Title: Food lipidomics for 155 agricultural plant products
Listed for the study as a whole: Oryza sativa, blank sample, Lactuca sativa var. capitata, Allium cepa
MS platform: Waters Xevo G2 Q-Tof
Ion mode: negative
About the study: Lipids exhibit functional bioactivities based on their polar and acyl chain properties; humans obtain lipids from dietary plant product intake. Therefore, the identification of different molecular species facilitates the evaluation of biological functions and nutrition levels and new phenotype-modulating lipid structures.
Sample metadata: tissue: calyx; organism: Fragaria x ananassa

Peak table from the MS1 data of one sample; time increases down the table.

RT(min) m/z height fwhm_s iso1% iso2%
9.50 159.971 1.5e2 1 - -
9.51 693.452 2.0e2 3 - -
9.51 261.891 1.7e2 2 - -
9.51 136.053 1.6e2 2 - -
9.51 142.884 1.8e2 3 - -
9.52 124.051 2.2e2 1 - -
9.52 160.840 1.2e2 2 - -
9.52 485.279 2.4e2 2 - -
9.52 109.041 5.4e2 3 - -
9.52 988.835 1.4e2 4 - -
9.53 695.454 2.6e2 2 - -
9.53 139.006 1.4e2 6 - -
9.53 864.847 3.6e2 2 - -
9.53 322.714 3.6e2 3 - -
9.53 187.941 2.0e2 4 - -
9.53 321.910 1.1e2 2 - -
9.54 299.200 5.2e2 3 - -
9.54 243.903 2.1e2 2 - -
9.54 219.844 4.5e2 3 - -
9.54 320.717 4.0e2 3 - -
9.55 195.812 4.4e2 2 - -
9.55 257.820 2.3e2 3 - -
9.56 865.857 3.0e2 2 - -
9.56 136.047 2.1e2 2 - -
9.56 130.044 1.8e2 2 - -
9.56 180.857 1.5e2 2 - -
9.56 142.882 1.7e2 3 - -
9.56 1101.896 1.1e2 3 64 -
9.57 146.965 5.0e2 1 - -
9.57 144.880 4.5e2 8 - -
9.57 693.447 2.6e2 5 - -
9.57 199.806 2.1e2 6 - -
9.58 197.808 4.8e2 2 - -
9.58 219.847 3.4e2 4 - -
9.58 110.041 1.2e2 4 - -
9.58 937.539 1.4e2 2 - -
9.58 142.884 4.3e2 1 - -
9.58 324.715 2.9e2 2 - -
9.59 243.951 1.5e2 2 - -
9.59 144.923 1.9e2 2 - -
9.59 243.901 1.1e2 2 - -
9.60 109.041 4.7e2 4 - -
9.60 880.809 1.0e2 2 - -
9.60 300.205 2.6e2 3 - -
9.60 121.040 1.7e2 3 - -
9.61 669.441 6.0e2 2 - -
9.61 231.934 1.6e2 1 - -
9.61 101.933 2.1e2 3 - -
9.62 299.198 6.6e2 2 - -
9.62 324.722 1.2e2 2 - -
9.63 201.956 1.0e2 2 - -
9.63 195.807 6.3e2 2 - -
9.63 671.466 1.3e2 2 - -
9.64 219.842 2.4e2 2 - -
9.64 691.432 2.1e2 1 - -
9.64 199.811 1.6e2 3 - -
9.64 187.946 4.0e2 2 - -
9.64 988.835 2.5e2 2 - -
9.64 695.471 2.2e2 2 - -
9.64 696.468 1.6e2 3 - -
9.65 693.443 2.8e2 6 - -
9.65 243.954 1.5e2 3 - -
9.66 231.928 1.9e2 2 - -
9.67 669.445 2.1e2 3 - -
9.67 137.033 1.4e2 2 - -
9.67 219.845 4.0e2 2 - -
9.68 142.881 3.2e2 3 - -
9.68 261.894 2.9e2 2 - -
9.68 324.714 2.2e2 2 - -
9.68 1003.842 4.9e2 2 - -
9.68 988.875 2.2e2 3 - -
9.68 138.019 1.8e2 3 - -
9.68 221.839 1.3e2 3 - -
9.68 756.445 1.0e2 2 - -
9.68 136.045 2.7e2 2 - -
9.69 695.475 2.0e2 1 - -
9.70 109.040 5.9e2 7 - -
9.70 182.833 2.5e2 2 - -
9.70 1005.877 2.2e2 2 - -
9.70 199.804 2.0e2 3 - -
9.70 148.049 1.1e2 2 - -
9.70 319.231 1.6e2 2 - -
9.71 1004.853 4.7e2 2 - -
9.71 697.475 2.7e2 4 - -
9.71 123.050 2.3e2 2 - -
9.71 695.455 2.7e2 2 - -
9.71 142.885 2.6e2 2 - -
9.72 219.847 3.4e2 2 - -
9.72 195.819 3.3e2 2 - -
9.72 148.053 2.0e2 3 - -
9.72 133.011 1.5e2 3 - -
9.73 134.032 1.7e2 2 - -
9.73 698.483 1.2e2 2 - -
9.73 243.899 1.9e2 3 - -
9.73 119.025 1.5e2 3 - -
9.73 197.806 4.7e2 5 - -
9.73 110.036 2.1e2 2 - -
9.74 133.013 1.1e2 3 - -
9.74 121.029 1.1e2 2 - -
9.75 299.200 6.4e2 9 - -
